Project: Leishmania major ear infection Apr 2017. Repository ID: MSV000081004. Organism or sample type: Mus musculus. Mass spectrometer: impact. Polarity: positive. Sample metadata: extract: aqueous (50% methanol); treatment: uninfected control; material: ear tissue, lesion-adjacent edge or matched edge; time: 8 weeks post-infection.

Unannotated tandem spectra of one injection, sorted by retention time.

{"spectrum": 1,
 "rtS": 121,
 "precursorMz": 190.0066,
 "x": [176.9537, 174.9929, 152.9580, 150.9913, 150.0166, 145.0192, 136.9585, 123.9703, 121.9705, 102.9766, 91.0421, 90.9546, 84.9664, 79.0277],
 "rel_int": [10, 13, 8, 14, 12, 10, 9, 8, 11, 38, 10, 8, 100, 9]}

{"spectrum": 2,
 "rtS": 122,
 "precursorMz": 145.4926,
 "x": [143.9860, 142.9891, 133.9838, 124.9797, 115.9781, 106.9800, 105.0028, 104.0015, 102.9799, 97.0009, 87.0008, 86.0152, 85.9702, 84.9673],
 "rel_int": [5, 100, 66, 7, 10, 7, 5, 8, 6, 5, 6, 5, 4, 21]}

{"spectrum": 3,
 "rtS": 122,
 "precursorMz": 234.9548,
 "x": [234.9553, 216.9618, 216.9355, 204.9509, 203.9398, 202.9237, 199.9602, 199.9358, 198.9323, 186.9423, 174.9810, 169.9355, 168.9291, 159.0219],
 "rel_int": [100, 9, 11, 9, 10, 8, 7, 10, 8, 10, 8, 15, 9, 8]}

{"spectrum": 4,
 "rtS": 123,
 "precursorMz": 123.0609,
 "x": [123.0619, 119.0015, 115.9807, 105.0759, 105.0473, 104.0090, 97.0096, 96.0512, 81.9858, 80.0567, 79.0643, 79.0032, 78.0403, 77.0456],
 "rel_int": [100, 6, 10, 13, 7, 9, 9, 12, 9, 65, 7, 6, 6, 7]}

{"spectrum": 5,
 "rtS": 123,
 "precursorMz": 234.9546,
 "x": [234.9556, 206.9945, 204.9516, 200.9502, 198.9327, 194.9769, 188.9370, 186.9435, 174.9919, 162.9238, 148.9904, 134.9824, 99.0647, 84.9657],
 "rel_int": [100, 8, 7, 6, 8, 6, 5, 5, 6, 7, 5, 9, 5, 9]}

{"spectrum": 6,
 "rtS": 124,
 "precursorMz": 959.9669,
 "x": [959.9626, 957.9910, 922.0099, 738.6862, 711.7916, 677.9872, 519.7838, 469.9027, 321.9326, 317.9460, 317.8400, 247.9067, 211.9737, 136.0544],
 "rel_int": [100, 30, 48, 13, 12, 18, 11, 11, 16, 17, 15, 20, 12, 11]}

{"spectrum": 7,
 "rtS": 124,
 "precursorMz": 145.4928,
 "x": [143.9682, 142.9895, 134.1700, 133.9842, 124.9779, 118.0694, 116.9733, 115.9701, 104.0019, 102.9727, 85.9704, 84.9664, 80.9891, 74.9619],
 "rel_int": [9, 100, 10, 88, 23, 11, 12, 13, 14, 14, 8, 10, 9, 8]}

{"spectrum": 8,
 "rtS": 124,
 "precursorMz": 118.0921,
 "x": [118.0923, 113.0078, 105.9998, 104.0017, 100.1140, 97.0184, 97.0004, 94.9957, 90.9524, 85.9918, 78.9929],
 "rel_int": [25, 3, 5, 100, 4, 6, 9, 25, 5, 6, 5]}

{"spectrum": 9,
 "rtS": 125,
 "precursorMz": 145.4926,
 "x": [143.9925, 142.9907, 142.9624, 134.9476, 133.9849, 124.9804, 115.9753, 115.0120, 105.0083, 104.0013, 102.9762, 84.9666],
 "rel_int": [9, 100, 5, 3, 47, 9, 6, 5, 4, 6, 3, 16]}

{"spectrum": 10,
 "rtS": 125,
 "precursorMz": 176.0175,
 "x": [170.9726, 164.9820, 158.9738, 156.9679, 155.9836, 152.9585, 149.0194, 147.0029, 136.0166, 135.0019, 124.0639, 100.9931, 97.0125, 84.9669],
 "rel_int": [9, 8, 16, 68, 12, 14, 18, 9, 8, 25, 13, 9, 27, 100]}

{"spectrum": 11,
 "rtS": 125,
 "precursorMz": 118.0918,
 "x": [118.0914, 115.0139, 113.0069, 104.0029, 97.0006, 94.9997, 90.9498, 85.9898, 78.9900],
 "rel_int": [25, 4, 15, 100, 12, 27, 4, 7, 17]}

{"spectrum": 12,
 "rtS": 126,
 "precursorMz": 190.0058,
 "x": [186.9460, 176.9921, 174.9752, 170.9693, 152.9596, 149.9927, 136.9969, 136.9513, 134.9463, 131.0913, 128.0545, 120.9878, 102.9777, 84.9662],
 "rel_int": [7, 7, 15, 8, 22, 8, 8, 6, 9, 7, 7, 7, 9, 100]}

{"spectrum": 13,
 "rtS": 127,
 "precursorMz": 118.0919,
 "x": [118.0939, 114.0089, 113.0081, 104.0020, 97.0013, 95.9950, 94.9990, 92.0611, 91.0578, 90.9554, 86.9890, 85.9924, 79.0033, 76.9901],
 "rel_int": [12, 11, 5, 100, 45, 7, 15, 4, 4, 4, 5, 10, 5, 5]}

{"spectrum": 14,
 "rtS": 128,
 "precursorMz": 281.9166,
 "x": [281.9156, 269.9236, 263.9078, 263.2611, 262.9158, 260.9203, 250.9255, 247.8874, 245.9042, 227.8808, 192.9559, 190.9621, 174.9668, 152.9702],
 "rel_int": [19, 6, 100, 6, 6, 7, 6, 5, 17, 8, 7, 8, 7, 8]}

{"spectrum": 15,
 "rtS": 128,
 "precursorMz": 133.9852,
 "x": [133.9849, 124.9810, 116.9387, 115.9758, 114.1118, 113.0073, 105.0427, 105.0076, 104.0030, 100.9459, 97.0111, 97.0030, 87.1077, 81.0775],
 "rel_int": [100, 26, 6, 8, 7, 10, 5, 5, 17, 5, 11, 11, 7, 5]}

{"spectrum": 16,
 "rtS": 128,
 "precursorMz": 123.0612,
 "x": [123.0608, 116.9313, 106.0359, 105.9398, 105.0520, 104.9999, 103.9997, 97.0048, 95.0019, 84.9685, 81.0552, 80.0573, 78.0400, 74.9827],
 "rel_int": [92, 10, 10, 8, 7, 14, 31, 15, 11, 8, 11, 100, 8, 7]}

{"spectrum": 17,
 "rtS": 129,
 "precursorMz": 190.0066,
 "x": [176.9308, 170.9661, 168.9288, 158.9871, 151.9775, 150.9170, 147.1245, 144.0116, 135.9485, 126.9842, 123.9726, 102.9758, 96.9997, 84.9666],
 "rel_int": [8, 9, 8, 7, 11, 8, 8, 8, 8, 8, 8, 18, 10, 100]}

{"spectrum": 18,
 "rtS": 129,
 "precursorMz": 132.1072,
 "x": [127.9744, 124.9833, 123.0170, 113.0099, 104.0004, 102.9770, 99.0127, 98.9891, 97.9887, 94.9978, 86.1047, 84.9668, 84.0210, 79.0038],
 "rel_int": [5, 10, 5, 5, 14, 25, 5, 7, 5, 5, 21, 100, 4, 6]}

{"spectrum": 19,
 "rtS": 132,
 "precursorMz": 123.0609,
 "x": [123.0609, 109.0593, 106.0567, 105.0544, 104.0022, 99.0119, 97.0020, 96.0524, 96.0050, 94.9982, 84.9645, 80.0571, 79.9564, 78.0430],
 "rel_int": [100, 9, 5, 16, 32, 4, 9, 13, 10, 16, 4, 21, 4, 5]}

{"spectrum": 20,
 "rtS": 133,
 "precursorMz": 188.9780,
 "x": [188.9742, 167.9550, 146.0572, 142.9956, 121.9739, 119.0918, 118.9869, 118.0695, 116.9834, 102.9746, 102.9538, 86.9845, 84.9673, 74.9578],
 "rel_int": [17, 11, 16, 12, 28, 18, 11, 14, 11, 27, 12, 12, 100, 16]}

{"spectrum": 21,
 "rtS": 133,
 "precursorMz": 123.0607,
 "x": [123.0620, 117.0187, 115.9733, 115.0124, 113.0046, 111.0173, 101.9582, 96.0521, 94.9998, 89.0041, 81.0542, 80.0582, 79.0612, 78.0428],
 "rel_int": [100, 6, 4, 9, 19, 10, 7, 28, 8, 11, 11, 72, 9, 8]}

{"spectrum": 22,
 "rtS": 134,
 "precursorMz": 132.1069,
 "x": [115.9717, 112.9988, 107.9996, 106.0287, 105.9871, 104.0043, 102.9771, 100.9493, 100.0353, 90.9517, 90.0249, 88.0004, 86.1023, 84.9671],
 "rel_int": [24, 13, 10, 16, 14, 22, 48, 16, 13, 10, 16, 13, 50, 100]}

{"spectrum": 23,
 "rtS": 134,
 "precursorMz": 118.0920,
 "x": [118.0914, 115.0105, 104.0031, 97.0153, 96.9978, 94.9982],
 "rel_int": [66, 8, 100, 11, 18, 14]}

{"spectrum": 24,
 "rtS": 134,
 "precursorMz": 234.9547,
 "x": [234.9519, 216.9352, 203.9438, 201.9460, 201.9243, 198.9382, 186.9375, 185.9087, 184.9744, 169.9409, 168.9811, 164.0237, 162.9739, 84.9698],
 "rel_int": [100, 13, 10, 8, 9, 15, 11, 6, 5, 11, 6, 6, 7, 5]}

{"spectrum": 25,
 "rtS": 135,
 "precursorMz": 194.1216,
 "x": [194.1237, 187.9409, 174.9910, 170.9665, 155.0474, 152.9604, 151.9440, 135.0481, 109.0583, 107.0555, 97.9750, 97.0054, 84.9667, 75.0147],
 "rel_int": [41, 7, 10, 12, 7, 7, 6, 100, 7, 85, 6, 7, 7, 6]}

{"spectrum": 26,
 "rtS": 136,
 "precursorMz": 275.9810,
 "x": [257.9699, 252.9648, 236.9518, 234.9513, 231.9310, 217.9422, 216.9438, 213.9251, 203.9410, 202.9565, 186.9420, 169.9358, 102.9761, 84.0881],
 "rel_int": [13, 69, 15, 100, 16, 13, 21, 18, 15, 11, 12, 17, 17, 16]}

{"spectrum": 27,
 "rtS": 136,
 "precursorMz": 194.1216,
 "x": [194.1219, 183.9570, 176.9839, 136.0485, 135.0495, 134.9555, 128.9886, 126.1409, 118.9257, 107.0561, 102.9811, 84.9654, 84.0914, 79.0610],
 "rel_int": [21, 6, 5, 11, 100, 8, 6, 9, 5, 52, 6, 8, 5, 13]}

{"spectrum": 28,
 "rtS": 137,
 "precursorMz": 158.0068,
 "x": [142.9908, 133.9849, 125.0084, 116.9815, 115.0250, 113.9674, 106.9998, 97.0153, 93.0143, 91.9522, 90.9542, 81.0103, 79.0032, 78.0210],
 "rel_int": [54, 17, 46, 60, 10, 12, 52, 100, 13, 10, 11, 11, 66, 13]}

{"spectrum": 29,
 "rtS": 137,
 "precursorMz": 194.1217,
 "x": [194.1226, 183.0254, 136.0505, 135.0496, 124.0474, 120.0560, 115.9670, 110.0767, 108.0602, 107.0561, 105.0507, 93.0795, 90.9525, 84.0521],
 "rel_int": [35, 11, 16, 100, 8, 9, 9, 11, 8, 87, 15, 12, 9, 10]}

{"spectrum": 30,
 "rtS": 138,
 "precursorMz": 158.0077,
 "x": [142.9911, 134.9863, 133.9836, 125.9672, 125.0071, 116.9809, 115.0243, 106.9981, 105.9657, 104.0011, 97.0120, 93.0272, 90.9552, 79.0056],
 "rel_int": [84, 10, 30, 11, 36, 15, 14, 37, 8, 8, 100, 9, 26, 83]}

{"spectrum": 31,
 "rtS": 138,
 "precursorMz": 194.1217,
 "x": [185.0292, 171.0284, 169.9334, 136.0503, 135.0495, 130.9753, 121.0728, 107.0555, 107.0394, 107.0256, 98.0200, 91.0624, 87.0509, 79.0617],
 "rel_int": [13, 11, 10, 9, 100, 10, 9, 48, 8, 11, 11, 8, 8, 9]}

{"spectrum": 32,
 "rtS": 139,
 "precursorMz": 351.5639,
 "x": [283.1044, 190.9687, 179.0660, 172.9531, 136.0800, 129.1075, 120.0869, 110.0775, 102.0595, 95.0654, 88.0475, 86.1033, 84.0883, 84.0508],
 "rel_int": [17, 18, 17, 15, 24, 52, 30, 61, 15, 20, 13, 32, 100, 89]}

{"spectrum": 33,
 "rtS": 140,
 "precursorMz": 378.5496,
 "x": [136.0797, 130.0548, 129.1076, 120.0877, 115.0932, 110.0772, 102.0596, 98.0697, 96.0487, 87.1085, 86.1038, 84.0885, 84.0510, 83.0669],
 "rel_int": [21, 11, 44, 17, 11, 32, 10, 9, 10, 11, 21, 100, 55, 12]}

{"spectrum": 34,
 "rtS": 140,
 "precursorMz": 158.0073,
 "x": [142.9897, 142.9674, 134.1332, 133.9846, 133.8231, 125.0085, 116.9839, 113.0043, 106.9983, 105.9439, 97.0143, 90.9558, 79.0651, 79.0029],
 "rel_int": [19, 14, 14, 30, 13, 74, 20, 17, 29, 12, 100, 52, 15, 53]}

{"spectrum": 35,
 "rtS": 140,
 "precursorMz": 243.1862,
 "x": [129.1093, 128.1124, 123.1238, 116.0772, 102.0973, 95.0951, 95.0664, 88.0837, 86.1047, 85.0908, 85.0346, 84.0871, 81.0774, 81.0019],
 "rel_int": [8, 11, 15, 8, 100, 9, 17, 8, 13, 10, 27, 58, 38, 10]}

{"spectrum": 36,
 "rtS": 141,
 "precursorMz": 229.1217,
 "x": [229.1236, 204.9620, 186.9825, 183.1155, 174.9910, 163.0840, 153.9601, 136.9589, 118.0936, 108.9646, 86.1038, 84.0883, 84.0518, 74.9597],
 "rel_int": [11, 4, 5, 17, 6, 4, 4, 4, 5, 5, 12, 10, 100, 5]}

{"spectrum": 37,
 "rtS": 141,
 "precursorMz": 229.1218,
 "x": [229.1187, 211.1238, 203.0258, 186.1180, 184.1280, 183.1209, 136.9583, 120.0897, 114.9776, 107.0558, 86.1044, 85.0346, 84.0875, 84.0520],
 "rel_int": [10, 5, 4, 5, 8, 12, 9, 4, 7, 5, 20, 5, 6, 100]}

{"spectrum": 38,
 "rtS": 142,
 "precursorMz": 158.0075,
 "x": [133.9841, 131.0742, 130.0688, 125.0053, 117.0641, 115.9672, 108.9638, 107.0567, 106.9972, 97.9760, 97.0133, 90.9546, 81.0564, 79.0058],
 "rel_int": [39, 14, 11, 18, 15, 11, 15, 33, 19, 15, 100, 18, 12, 50]}

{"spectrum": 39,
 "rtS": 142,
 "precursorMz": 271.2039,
 "x": [271.2062, 225.0673, 184.0454, 138.0406, 129.1076, 120.0862, 110.0771, 107.0556, 95.0672, 86.1053, 84.0876, 84.0501, 83.0683, 81.0786],
 "rel_int": [34, 18, 32, 20, 42, 22, 63, 21, 24, 36, 100, 22, 27, 25]}

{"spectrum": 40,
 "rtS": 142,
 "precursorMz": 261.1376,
 "x": [244.1877, 233.0734, 223.1617, 191.1232, 159.0943, 129.1098, 120.0879, 110.0704, 96.0692, 95.0660, 86.1049, 84.0874, 84.0529, 81.0423],
 "rel_int": [54, 40, 30, 24, 25, 45, 95, 33, 30, 35, 100, 97, 92, 36]}

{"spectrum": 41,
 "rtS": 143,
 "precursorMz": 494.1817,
 "x": [308.0923, 179.0527, 162.0274, 137.0658, 129.1088, 110.0780, 95.0575, 86.1040, 84.0883, 84.0515, 81.0772, 81.0409, 79.0600, 76.0295],
 "rel_int": [29, 43, 27, 55, 41, 52, 26, 72, 96, 100, 32, 30, 32, 52]}

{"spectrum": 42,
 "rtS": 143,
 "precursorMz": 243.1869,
 "x": [178.1385, 129.1088, 123.1212, 120.0906, 110.0769, 102.0975, 95.0664, 94.0678, 86.1032, 85.0684, 85.0354, 84.0889, 83.0714, 81.0767],
 "rel_int": [6, 7, 14, 6, 33, 37, 6, 6, 15, 6, 100, 27, 6, 18]}

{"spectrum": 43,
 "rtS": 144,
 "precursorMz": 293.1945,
 "x": [202.1161, 149.0363, 145.0545, 129.1090, 123.1236, 120.0871, 110.0752, 105.0736, 104.0611, 102.0976, 86.1041, 84.0881, 84.0523, 81.0773],
 "rel_int": [53, 17, 31, 33, 23, 55, 26, 16, 16, 73, 49, 100, 34, 70]}

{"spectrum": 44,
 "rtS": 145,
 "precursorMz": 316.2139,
 "x": [316.2139, 128.1115, 123.1224, 120.0860, 115.0446, 103.1006, 102.0978, 95.0922, 87.0524, 86.1035, 84.0878, 84.0513, 81.0780, 79.0616],
 "rel_int": [34, 9, 15, 11, 12, 9, 100, 5, 7, 11, 39, 4, 31, 10]}

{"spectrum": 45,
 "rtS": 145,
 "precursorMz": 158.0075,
 "x": [153.0014, 145.0994, 144.1087, 138.9687, 134.9939, 133.9834, 131.9832, 125.0067, 116.9954, 114.1305, 106.9965, 97.0142, 95.0884, 74.9805],
 "rel_int": [10, 12, 11, 12, 9, 23, 9, 43, 9, 10, 13, 100, 10, 8]}

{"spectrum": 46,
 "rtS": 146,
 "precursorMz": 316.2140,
 "x": [316.2141, 128.1119, 123.1229, 115.0447, 102.0981, 95.0920, 93.0763, 87.0499, 86.1032, 85.0912, 84.0885, 84.0501, 81.0774, 79.0616],
 "rel_int": [27, 5, 20, 16, 100, 6, 5, 5, 14, 4, 47, 4, 37, 8]}

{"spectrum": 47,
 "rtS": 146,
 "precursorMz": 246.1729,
 "x": [246.1734, 187.0981, 120.0872, 86.1035, 86.0388, 85.0364, 84.0883],
 "rel_int": [14, 3, 4, 33, 4, 100, 13]}

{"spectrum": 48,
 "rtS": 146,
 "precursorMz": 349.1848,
 "x": [349.1840, 261.0408, 136.0806, 136.0610, 130.0760, 122.0780, 120.0889, 110.0774, 99.0487, 96.0850, 91.0616, 86.1041, 84.0879, 84.0484],
 "rel_int": [100, 11, 25, 14, 16, 11, 14, 31, 16, 11, 12, 34, 50, 15]}

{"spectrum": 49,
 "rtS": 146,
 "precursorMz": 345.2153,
 "x": [219.0252, 132.1071, 131.0548, 129.1091, 127.0903, 120.0876, 116.0762, 110.0769, 107.0577, 88.0469, 86.1024, 84.0885, 84.0515, 81.0759],
 "rel_int": [14, 12, 12, 36, 15, 30, 16, 26, 12, 17, 100, 77, 46, 18]}

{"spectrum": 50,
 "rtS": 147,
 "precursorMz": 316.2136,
 "x": [316.2113, 201.1279, 130.0677, 128.1117, 123.1238, 115.0416, 110.0767, 102.0978, 87.0509, 86.1046, 84.0880, 84.0530, 82.0735, 81.0767],
 "rel_int": [24, 7, 8, 9, 15, 9, 12, 100, 12, 9, 49, 14, 7, 42]}

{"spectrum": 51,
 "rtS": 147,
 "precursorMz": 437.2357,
 "x": [437.2368, 213.0914, 141.1107, 136.0819, 130.0894, 129.1072, 120.0864, 110.0762, 104.0589, 102.0589, 88.0483, 86.1034, 84.0880, 84.0520],
 "rel_int": [100, 4, 6, 4, 4, 21, 14, 17, 4, 4, 4, 19, 37, 13]}

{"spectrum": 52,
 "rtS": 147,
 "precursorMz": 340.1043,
 "x": [165.0777, 164.0746, 163.0630, 162.0591, 146.0647, 144.0478, 122.0660, 120.0873, 113.0282, 110.0786, 86.1005, 85.0353, 84.0883, 84.0499],
 "rel_int": [10, 100, 10, 70, 10, 12, 11, 11, 13, 12, 9, 34, 23, 10]}

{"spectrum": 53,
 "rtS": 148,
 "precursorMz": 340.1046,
 "x": [229.1591, 164.0746, 163.0610, 162.0594, 146.0667, 144.0496, 130.0701, 122.0637, 120.0864, 113.0284, 103.0608, 85.0357, 84.0906, 84.0525],
 "rel_int": [13, 100, 15, 71, 15, 16, 13, 31, 18, 15, 11, 36, 15, 14]}

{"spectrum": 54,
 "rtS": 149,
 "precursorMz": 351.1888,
 "x": [262.1486, 177.0691, 172.0878, 139.0557, 129.1046, 121.0453, 120.0872, 110.0773, 95.0670, 91.0616, 86.1049, 84.0878, 80.0570, 79.0624],
 "rel_int": [26, 21, 20, 70, 22, 100, 34, 37, 90, 42, 32, 42, 23, 26]}

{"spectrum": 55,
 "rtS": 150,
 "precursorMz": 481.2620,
 "x": [481.2629, 479.2194, 330.1696, 201.1303, 187.1130, 177.0374, 129.1078, 120.0873, 110.0792, 86.1044, 84.0881, 84.0508, 83.0688, 76.0286],
 "rel_int": [100, 7, 8, 11, 9, 16, 42, 43, 20, 46, 42, 35, 12, 9]}

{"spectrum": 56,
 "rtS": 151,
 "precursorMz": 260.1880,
 "x": [201.1195, 172.0875, 139.0789, 136.0819, 136.0439, 120.0860, 106.0937, 94.0706, 86.1037, 85.0357, 84.0873, 83.0542, 81.0763, 81.0509],
 "rel_int": [5, 6, 9, 5, 9, 6, 6, 5, 5, 100, 14, 8, 6, 6]}

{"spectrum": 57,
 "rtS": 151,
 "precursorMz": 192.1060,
 "x": [192.1066, 181.0757, 150.0973, 149.0883, 146.0627, 134.0666, 128.0519, 123.0176, 122.0665, 108.0865, 107.0793, 106.0712, 91.0623, 79.0670],
 "rel_int": [100, 5, 41, 12, 6, 38, 6, 3, 4, 30, 24, 5, 13, 4]}

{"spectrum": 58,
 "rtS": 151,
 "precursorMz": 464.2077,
 "x": [308.0920, 179.0540, 162.0261, 139.1169, 130.0565, 120.0880, 116.0218, 110.0783, 86.1033, 84.0882, 84.0518, 83.0557, 79.0614, 76.0291],
 "rel_int": [28, 38, 28, 56, 23, 24, 26, 30, 68, 41, 85, 51, 20, 100]}

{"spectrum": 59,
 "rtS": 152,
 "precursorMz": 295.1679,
 "x": [295.1673, 293.1529, 139.0548, 135.0843, 122.0488, 121.0447, 105.0478, 97.0474, 95.0668, 94.0540, 93.0510, 83.0556, 81.0784, 79.0637],
 "rel_int": [33, 7, 100, 6, 12, 63, 7, 10, 14, 6, 32, 15, 6, 10]}

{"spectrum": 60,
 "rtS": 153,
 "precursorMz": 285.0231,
 "x": [157.0203, 156.0151, 130.0204, 120.0593, 110.0671, 108.0504, 93.0604, 92.0562, 80.0567],
 "rel_int": [3, 20, 9, 6, 19, 71, 3, 100, 11]}
